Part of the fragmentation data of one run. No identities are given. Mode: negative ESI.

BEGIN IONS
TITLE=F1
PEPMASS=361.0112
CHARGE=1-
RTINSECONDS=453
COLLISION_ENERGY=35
68.995 647
92.995 245
94.994 357
112.985 999
116.995 160
142.993 115
144.991 215
166.992 179
176.997 264
185.002 109
186.998 157
194.987 131
204.989 178
212.996 158
216.989 288
217.007 107
232.984 150
233.002 173
236.996 105
240.990 237
244.983 115
252.989 323
256.983 155
257.004 121
260.978 223
272.979 111
272.995 219
280.984 357
281.003 286
300.990 484
301.010 155
320.996 307
321.016 116
340.984 139
341.003 234
361.009 230
END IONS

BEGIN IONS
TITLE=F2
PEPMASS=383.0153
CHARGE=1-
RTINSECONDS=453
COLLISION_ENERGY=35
68.995 117
108.991 111
112.985 91
116.995 128
140.995 93
179.011 127
190.992 400
193.008 91
199.017 109
206.987 92
210.998 336
216.989 125
218.987 541
226.993 105
228.989 188
231.005 230
232.983 124
238.993 999
256.984 237
258.999 728
266.986 116
274.993 134
278.986 131
279.005 466
282.982 106
282.999 122
294.981 175
299.012 120
302.988 175
314.987 139
322.995 182
342.981 155
343.001 113
362.986 102
363.006 94
383.016 101
END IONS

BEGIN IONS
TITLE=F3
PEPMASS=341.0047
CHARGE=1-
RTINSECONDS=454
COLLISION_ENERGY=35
68.995 43
112.985 27
116.996 42
146.987 33
166.992 82
170.987 24
180.989 40
186.998 30
194.988 39
202.993 30
204.989 36
212.996 54
214.993 58
216.989 999
230.986 107
232.984 74
233.003 49
236.995 757
240.991 51
252.989 117
254.986 38
256.986 25
257.001 173
260.979 60
260.997 97
272.979 26
272.995 37
280.984 125
281.003 86
300.973 26
300.991 124
301.008 25
320.979 30
320.997 119
321.016 42
341.003 154
END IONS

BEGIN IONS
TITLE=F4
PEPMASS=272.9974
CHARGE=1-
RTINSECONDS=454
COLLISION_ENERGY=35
72.906 34
75.994 33
92.996 69
104.995 40
116.995 999
125.002 53
128.995 75
142.992 72
149.001 87
154.992 76
156.989 34
164.995 98
166.992 370
169.007 148
178.992 41
180.145 31
182.987 97
185.001 152
186.998 70
192.990 59
196.112 32
202.993 31
204.989 376
205.007 63
212.997 122
224.996 37
232.984 801
233.003 165
236.168 36
252.990 462
253.007 71
272.996 278
END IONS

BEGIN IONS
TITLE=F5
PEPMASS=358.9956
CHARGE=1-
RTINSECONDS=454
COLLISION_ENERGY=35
92.995 111
128.996 33
167.011 38
180.990 44
182.987 36
202.992 89
204.989 130
214.992 29
215.012 35
222.982 35
222.998 62
224.995 40
230.987 119
231.006 32
232.984 73
234.999 43
250.993 158
252.990 31
254.986 999
255.024 34
258.982 56
259.001 39
270.981 56
270.999 61
274.992 151
278.987 141
279.005 36
290.986 69
298.975 53
298.994 161
299.011 32
318.981 128
319.001 107
338.987 51
339.007 77
358.994 110
END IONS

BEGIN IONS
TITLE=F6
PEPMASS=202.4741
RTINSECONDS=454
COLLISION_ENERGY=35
92.064 69
99.926 75
116.928 618
116.995 999
117.928 118
132.990 154
135.005 98
154.992 278
163.000 74
177.154 74
182.987 655
183.005 155
END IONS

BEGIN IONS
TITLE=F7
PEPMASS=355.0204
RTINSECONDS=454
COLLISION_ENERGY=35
92.995 89
108.990 57
112.985 54
140.995 87
154.992 76
181.008 75
190.992 527
204.989 239
206.987 117
210.998 999
216.988 63
218.987 82
226.993 139
228.989 120
231.005 799
234.982 99
244.983 62
246.982 85
246.999 91
250.995 56
251.011 365
254.988 171
266.987 145
267.004 54
270.981 126
270.999 56
271.017 113
274.994 232
294.981 210
295.000 176
314.987 98
315.007 125
334.975 56
334.995 113
335.014 67
355.020 133
END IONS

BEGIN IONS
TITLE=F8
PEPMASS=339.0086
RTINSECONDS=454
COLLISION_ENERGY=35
68.996 237
92.995 483
112.985 284
116.995 571
143.012 224
154.992 311
161.003 304
164.996 248
166.992 612
182.987 331
183.012 991
190.992 334
194.987 346
202.992 486
204.989 505
214.993 616
218.986 417
222.998 371
230.987 615
231.005 285
232.984 663
238.993 776
250.993 572
254.986 541
258.982 434
258.999 609
270.982 242
270.999 313
278.987 999
279.005 388
298.975 263
298.994 704
299.013 239
318.980 355
319.000 458
339.007 595
END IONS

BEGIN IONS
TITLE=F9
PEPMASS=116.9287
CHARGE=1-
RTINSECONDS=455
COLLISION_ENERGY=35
73.029 72
99.925 999
116.928 806
END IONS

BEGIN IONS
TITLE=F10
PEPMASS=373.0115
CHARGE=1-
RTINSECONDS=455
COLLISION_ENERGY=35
68.995 31
112.985 35
178.992 116
198.998 64
200.996 33
204.990 31
206.987 93
216.989 71
221.003 35
224.997 42
225.007 34
226.993 33
228.989 999
236.997 33
240.989 31
242.986 79
244.984 83
245.003 32
246.999 35
248.995 922
264.990 89
266.986 66
269.001 410
272.979 55
272.997 45
284.996 56
289.008 116
292.985 102
293.003 40
312.991 100
313.009 32
332.998 102
352.985 48
353.003 65
357.013 83
373.010 75
END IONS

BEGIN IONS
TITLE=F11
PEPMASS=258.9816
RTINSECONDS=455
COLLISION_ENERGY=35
58.959 20
68.995 201
92.995 61
102.948 163
127.996 22
135.005 25
140.995 70
142.992 70
145.008 37
146.938 76
151.000 30
152.996 41
154.992 124
168.176 22
171.006 31
174.998 78
178.993 50
182.988 22
185.051 22
190.992 214
192.989 223
198.999 77
210.998 65
218.987 194
219.006 47
230.986 999
238.993 211
239.013 32
258.981 273
END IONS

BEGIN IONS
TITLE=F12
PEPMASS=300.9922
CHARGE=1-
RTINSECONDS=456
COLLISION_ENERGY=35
68.995 130
116.995 999
128.995 197
132.990 203
144.990 175
152.996 135
154.992 154
164.996 201
166.992 633
170.986 123
173.001 184
176.996 134
180.990 183
182.987 114
185.002 112
192.990 110
194.987 470
197.003 165
200.996 196
204.988 405
212.996 170
214.993 220
216.988 542
221.002 236
232.983 889
233.002 115
236.995 100
240.989 539
241.009 224
252.990 204
260.978 914
260.995 433
261.014 124
280.984 783
281.002 359
300.990 562
END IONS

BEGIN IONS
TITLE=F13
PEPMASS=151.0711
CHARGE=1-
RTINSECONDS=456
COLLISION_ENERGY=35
51.061 22
77.936 26
86.051 373
87.005 27
88.067 999
106.077 991
107.050 29
109.040 34
123.036 25
123.056 37
130.995 33
149.088 21
151.070 337
END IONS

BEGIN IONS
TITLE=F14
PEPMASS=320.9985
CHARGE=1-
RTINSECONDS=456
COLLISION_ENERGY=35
68.995 120
92.995 226
116.928 117
116.995 481
128.996 157
132.990 148
142.992 162
144.990 184
164.996 271
166.992 409
170.987 321
182.987 155
185.002 124
194.987 254
200.996 166
204.989 301
210.982 137
212.996 234
214.993 317
216.989 999
232.984 633
233.003 182
236.995 388
240.989 497
241.010 149
252.990 281
254.986 208
260.978 492
260.996 409
261.014 145
272.996 140
280.984 696
281.002 308
300.991 460
301.009 174
320.997 308
END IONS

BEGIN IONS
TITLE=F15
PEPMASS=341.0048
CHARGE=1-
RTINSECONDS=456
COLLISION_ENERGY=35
68.995 73
112.985 67
116.996 39
140.995 43
146.987 39
164.996 43
166.993 48
180.989 53
182.987 46
185.002 63
186.998 46
204.989 57
212.996 73
214.993 79
216.989 999
230.987 37
232.984 80
233.003 76
236.995 687
240.990 105
252.989 136
254.986 64
256.986 50
257.001 201
260.979 75
260.997 119
272.979 38
272.995 81
280.984 175
281.003 75
300.990 189
301.010 76
320.979 50
320.997 160
321.016 68
341.004 217
END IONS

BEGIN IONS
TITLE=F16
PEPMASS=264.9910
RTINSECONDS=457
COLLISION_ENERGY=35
68.996 125
96.960 78
100.041 40
108.990 45
112.985 178
116.995 139
128.996 231
130.992 72
140.995 51
156.990 115
161.002 55
166.992 98
176.996 166
178.992 641
184.985 40
185.002 69
194.987 178
197.002 89
204.991 121
205.008 117
214.755 46
216.989 999
217.225 54
224.997 168
225.014 48
244.984 948
245.003 144
245.018 39
256.074 41
264.990 715
END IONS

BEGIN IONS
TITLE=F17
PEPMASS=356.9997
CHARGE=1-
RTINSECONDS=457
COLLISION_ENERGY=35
68.995 506
92.995 292
94.995 390
108.990 286
112.985 999
116.995 350
132.990 474
152.997 328
154.992 463
166.992 266
170.987 329
182.987 392
190.992 228
192.989 235
198.982 351
202.993 247
204.989 433
218.987 247
220.984 315
228.990 390
232.983 623
240.989 437
248.979 246
248.996 488
252.990 351
256.984 613
268.984 628
272.996 246
276.990 602
288.990 339
296.979 888
296.997 449
316.984 585
317.004 286
336.991 576
356.997 619
END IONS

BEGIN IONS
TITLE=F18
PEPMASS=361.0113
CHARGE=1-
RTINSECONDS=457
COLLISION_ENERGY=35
68.995 638
92.995 172
94.994 303
112.985 999
116.996 164
130.992 232
140.995 145
144.991 225
145.008 271
166.992 167
180.989 220
197.021 159
204.989 267
212.996 152
214.993 159
216.989 321
224.996 151
228.989 174
232.983 161
233.003 263
240.991 190
252.989 543
254.986 274
256.983 255
260.978 237
260.997 252
272.995 305
280.984 570
281.003 299
300.990 674
320.978 160
320.996 493
321.017 173
340.983 147
341.003 348
361.009 427
END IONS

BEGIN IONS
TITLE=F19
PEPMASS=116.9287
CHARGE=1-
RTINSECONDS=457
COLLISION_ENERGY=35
73.029 75
99.925 999
116.928 899
END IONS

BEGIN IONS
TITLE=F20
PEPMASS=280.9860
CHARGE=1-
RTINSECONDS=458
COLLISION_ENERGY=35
68.996 160
92.995 237
96.960 158
104.996 292
108.990 92
116.995 526
128.996 332
132.990 111
142.992 207
144.990 132
146.987 213
152.995 140
154.992 372
162.998 88
164.996 460
166.992 346
170.987 667
173.001 208
180.991 138
185.001 89
190.992 113
192.989 218
194.987 273
200.996 270
204.989 683
212.996 174
220.984 438
221.003 412
231.005 85
232.984 718
240.989 999
241.009 199
260.978 936
260.995 475
261.014 85
280.984 632
END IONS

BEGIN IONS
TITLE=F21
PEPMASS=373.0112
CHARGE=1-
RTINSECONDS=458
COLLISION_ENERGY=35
68.996 47
112.985 36
178.992 98
198.999 74
206.988 35
216.989 67
220.984 35
224.996 51
226.993 42
228.989 999
240.989 32
242.986 77
244.984 77
245.002 39
246.999 47
248.995 931
264.989 88
265.008 41
266.986 72
269.001 441
272.979 76
272.997 62
284.979 35
284.995 39
288.991 32
289.008 163
292.984 131
304.984 35
312.991 122
313.010 43
332.978 62
332.997 83
352.983 37
353.004 94
357.013 46
373.010 92
END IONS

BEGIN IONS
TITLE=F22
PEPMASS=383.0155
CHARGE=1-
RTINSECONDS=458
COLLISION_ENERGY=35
140.996 95
190.992 343
199.017 118
206.987 91
210.998 390
216.989 118
218.987 487
219.022 116
226.993 105
228.989 378
231.005 225
238.993 999
239.030 114
248.995 97
254.988 117
256.983 367
258.999 710
262.993 119
266.986 189
278.986 139
279.005 418
282.982 124
283.000 167
294.980 274
299.012 150
302.987 202
303.006 99
314.986 137
322.975 191
322.994 145
342.981 177
343.001 91
354.999 100
362.987 121
363.009 93
383.014 137
END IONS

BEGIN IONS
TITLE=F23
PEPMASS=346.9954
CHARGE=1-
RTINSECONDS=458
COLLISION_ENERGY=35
68.995 625
92.995 118
112.985 999
118.992 61
128.995 69
142.992 139
162.999 83
170.987 58
190.992 168
192.989 145
194.987 62
202.992 133
203.012 81
218.986 281
222.998 199
223.018 85
226.994 61
238.993 170
240.989 183
242.987 68
243.004 118
246.982 172
246.997 64
258.999 85
262.994 67
263.010 103
266.987 297
278.986 156
286.977 73
286.994 270
306.980 434
307.000 191
307.018 58
326.987 196
327.007 132
346.993 269
END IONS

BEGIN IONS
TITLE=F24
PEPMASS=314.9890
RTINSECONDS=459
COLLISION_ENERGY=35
68.995 849
112.985 999
128.996 21
130.992 64
140.995 37
178.992 53
180.989 39
190.992 38
198.998 26
206.987 99
210.998 35
214.993 24
216.989 27
226.993 78
228.989 44
231.005 27
234.982 78
234.999 35
246.999 45
254.988 90
255.005 38
266.986 74
274.994 105
294.980 78
295.000 49
295.018 22
314.987 69
END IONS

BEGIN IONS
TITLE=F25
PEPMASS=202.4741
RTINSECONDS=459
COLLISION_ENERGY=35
59.018 58
99.926 131
112.009 60
116.928 688
116.995 999
117.928 66
118.925 64
135.005 103
154.992 261
182.987 577
183.006 91
END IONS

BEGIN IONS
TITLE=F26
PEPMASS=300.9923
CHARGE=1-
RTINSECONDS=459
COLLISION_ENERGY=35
116.995 799
132.990 265
144.990 190
152.996 123
154.992 138
156.990 119
164.996 211
166.992 410
170.987 113
173.002 169
176.996 141
180.990 141
185.002 135
192.990 111
193.008 118
194.987 377
197.002 170
200.997 253
204.989 455
212.996 191
214.993 151
216.988 495
217.008 148
221.002 278
232.984 863
233.002 135
236.995 139
240.989 909
241.009 230
252.990 273
260.978 999
260.995 547
261.013 132
280.984 885
281.002 545
300.990 699
END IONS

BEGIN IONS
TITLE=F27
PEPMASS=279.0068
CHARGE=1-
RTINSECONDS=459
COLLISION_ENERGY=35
60.975 40
63.090 40
68.995 74
92.995 63
94.994 45
96.960 45
116.995 90
130.992 222
140.995 196
142.992 70
146.987 55
152.995 158
167.936 46
168.915 40
173.001 56
174.999 53
186.982 44
190.992 688
192.989 144
199.000 56
210.998 325
214.992 57
218.987 622
230.986 90
231.005 220
233.753 44
238.993 999
258.982 96
258.999 646
279.005 654
END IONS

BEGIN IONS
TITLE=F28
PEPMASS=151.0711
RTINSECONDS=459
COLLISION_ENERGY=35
56.991 21
82.993 24
86.051 371
88.067 999
106.077 917
107.050 24
109.915 23
111.005 22
118.899 26
130.995 22
151.070 349
END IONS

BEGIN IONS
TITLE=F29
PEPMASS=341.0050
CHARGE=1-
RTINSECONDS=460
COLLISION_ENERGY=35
68.996 67
92.996 47
112.985 72
116.995 53
128.996 44
166.992 101
170.987 52
185.001 50
186.998 49
194.987 69
197.001 44
204.989 72
212.996 86
214.993 54
216.989 999
232.984 89
233.003 105
236.995 834
240.990 108
244.983 45
252.989 207
254.986 90
256.986 45
257.002 225
260.979 65
260.997 122
272.978 60
272.996 93
280.984 259
281.003 118
300.991 222
301.009 97
320.978 63
320.997 146
321.016 87
341.003 240
END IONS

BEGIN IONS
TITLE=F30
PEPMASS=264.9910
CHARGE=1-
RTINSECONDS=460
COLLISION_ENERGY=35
66.998 40
68.995 144
96.960 81
112.985 140
116.995 128
128.995 192
130.992 65
132.990 59
154.992 76
156.990 91
164.995 48
166.992 106
176.996 126
178.992 643
181.007 50
184.985 70
185.001 72
194.987 113
197.001 83
198.998 77
204.991 92
205.008 99
216.988 985
219.844 57
224.997 183
225.014 52
244.983 999
245.003 155
245.018 50
264.989 893
END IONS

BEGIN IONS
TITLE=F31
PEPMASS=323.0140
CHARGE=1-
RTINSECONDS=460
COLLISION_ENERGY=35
68.995 135
92.995 167
96.960 225
104.995 92
116.995 183
128.996 120
130.992 118
152.996 117
154.992 124
166.992 319
174.999 110
176.996 95
178.992 553
186.999 93
192.989 250
194.987 169
198.998 495
204.989 95
206.987 115
214.992 286
216.989 989
219.004 340
222.981 147
234.999 225
239.011 94
242.988 440
243.006 125
254.986 287
255.003 100
262.993 430
263.011 112
282.980 999
282.999 352
302.987 293
303.006 298
323.012 274
END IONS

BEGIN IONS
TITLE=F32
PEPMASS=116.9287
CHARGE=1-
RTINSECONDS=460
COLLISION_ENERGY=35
73.029 69
99.925 999
116.928 824
END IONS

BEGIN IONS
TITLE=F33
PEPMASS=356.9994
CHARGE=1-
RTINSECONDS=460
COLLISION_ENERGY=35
68.995 634
92.995 355
108.990 319
112.985 788
116.995 433
132.990 601
142.992 324
146.987 327
154.992 560
160.985 304
166.992 333
180.991 363
182.987 411
198.982 440
200.997 325
202.993 391
204.989 715
218.988 396
220.984 532
228.990 732
232.984 768
240.989 785
248.979 310
248.996 537
252.990 439
256.984 921
268.984 844
276.990 682
288.990 453
296.979 893
296.997 812
316.984 999
317.004 395
336.991 846
337.011 328
356.998 790
END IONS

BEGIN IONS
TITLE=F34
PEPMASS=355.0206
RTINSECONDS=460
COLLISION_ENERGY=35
92.995 147
108.990 159
140.995 121
154.992 95
170.986 115
178.992 188
190.992 530
204.989 380
206.986 138
209.002 90
210.998 999
216.988 130
226.993 161
228.988 264
231.004 951
234.981 136
238.993 97
244.984 106
246.999 164
248.996 105
251.010 399
254.988 239
264.989 90
266.986 486
268.983 109
270.980 234
271.016 106
274.993 359
286.993 103
294.980 564
295.000 242
314.987 391
315.006 221
334.993 258
335.013 110
355.019 151
END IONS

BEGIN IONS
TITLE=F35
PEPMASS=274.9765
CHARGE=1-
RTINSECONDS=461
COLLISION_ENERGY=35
68.996 133
92.996 999
108.990 47
116.995 23
128.996 30
130.992 524
140.995 60
142.992 56
158.987 807
166.992 30
174.982 103
178.992 61
180.989 39
194.987 28
206.987 59
208.984 123
214.993 79
215.012 24
226.993 45
234.982 40
234.999 41
246.981 24
254.987 210
255.005 43
274.975 705
END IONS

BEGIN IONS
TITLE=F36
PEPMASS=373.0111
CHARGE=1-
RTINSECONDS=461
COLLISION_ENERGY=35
68.996 71
112.985 57
178.992 125
198.998 63
206.987 45
216.989 68
218.987 34
224.997 48
226.993 50
228.989 999
240.989 51
242.987 55
244.984 117
245.002 33
248.995 927
252.991 38
256.984 36
264.989 136
265.007 39
266.986 79
269.001 434
272.978 94
272.997 50
284.979 41
284.996 49
289.007 130
292.984 179
293.003 61
304.984 41
312.991 140
313.010 48
332.978 52
332.997 100
352.983 36
353.003 97
373.010 82
END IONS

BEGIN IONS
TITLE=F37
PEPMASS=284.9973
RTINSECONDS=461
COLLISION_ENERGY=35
92.995 67
108.990 60
116.995 90
120.990 42
128.995 119
136.985 36
149.001 32
154.992 137
156.991 41
161.001 40
166.992 85
170.821 32
176.995 106
178.992 603
181.008 44
183.166 31
184.986 43
185.002 61
194.987 87
197.002 85
198.998 46
204.990 75
205.008 66
214.993 33
216.988 999
221.003 33
224.996 110
225.014 39
236.995 60
244.983 945
245.021 49
264.989 654
265.008 118
265.024 34
267.196 74
284.996 272
END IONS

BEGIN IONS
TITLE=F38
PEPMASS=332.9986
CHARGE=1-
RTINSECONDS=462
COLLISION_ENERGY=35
116.995 167
128.995 207
132.990 158
140.995 347
176.996 151
178.992 677
185.002 232
188.997 299
194.987 209
197.003 196
198.999 164
204.990 181
206.987 541
209.002 356
212.996 161
214.993 155
216.989 617
224.996 151
226.993 318
228.989 385
229.009 312
231.004 218
244.984 887
246.999 302
248.995 369
249.016 170
252.989 330
264.989 356
272.978 999
272.996 376
273.014 147
292.984 919
293.003 303
312.991 585
313.010 265
332.997 648
END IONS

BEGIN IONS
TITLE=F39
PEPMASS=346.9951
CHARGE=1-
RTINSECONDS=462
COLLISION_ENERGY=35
68.995 511
92.995 97
112.985 671
116.995 104
118.992 85
130.992 999
144.991 130
178.992 97
190.993 145
192.989 152
194.988 345
202.992 181
203.012 114
210.998 98
214.992 95
218.987 365
222.998 228
238.993 288
240.989 226
242.987 155
243.005 156
246.982 232
246.999 132
256.984 80
258.999 155
263.011 114
266.988 366
267.005 108
278.986 305
286.994 391
287.011 87
306.981 757
307.000 288
326.987 465
327.007 222
346.993 536
END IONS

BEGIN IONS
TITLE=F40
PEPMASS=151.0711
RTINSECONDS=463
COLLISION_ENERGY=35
75.005 22
86.051 382
88.067 999
103.000 31
106.077 891
107.050 24
109.041 26
118.899 26
133.060 33
136.053 22
151.070 343
END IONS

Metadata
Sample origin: Homo sapiens
Instrument: Thermo Orbitrap Fusion Lumos Tribrid
Preparation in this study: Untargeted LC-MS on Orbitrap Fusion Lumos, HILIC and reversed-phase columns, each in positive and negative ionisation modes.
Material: pre-infusion CD19 CAR-T cells
Method: reversed-phase negative mode
Clinical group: leukemia
Sample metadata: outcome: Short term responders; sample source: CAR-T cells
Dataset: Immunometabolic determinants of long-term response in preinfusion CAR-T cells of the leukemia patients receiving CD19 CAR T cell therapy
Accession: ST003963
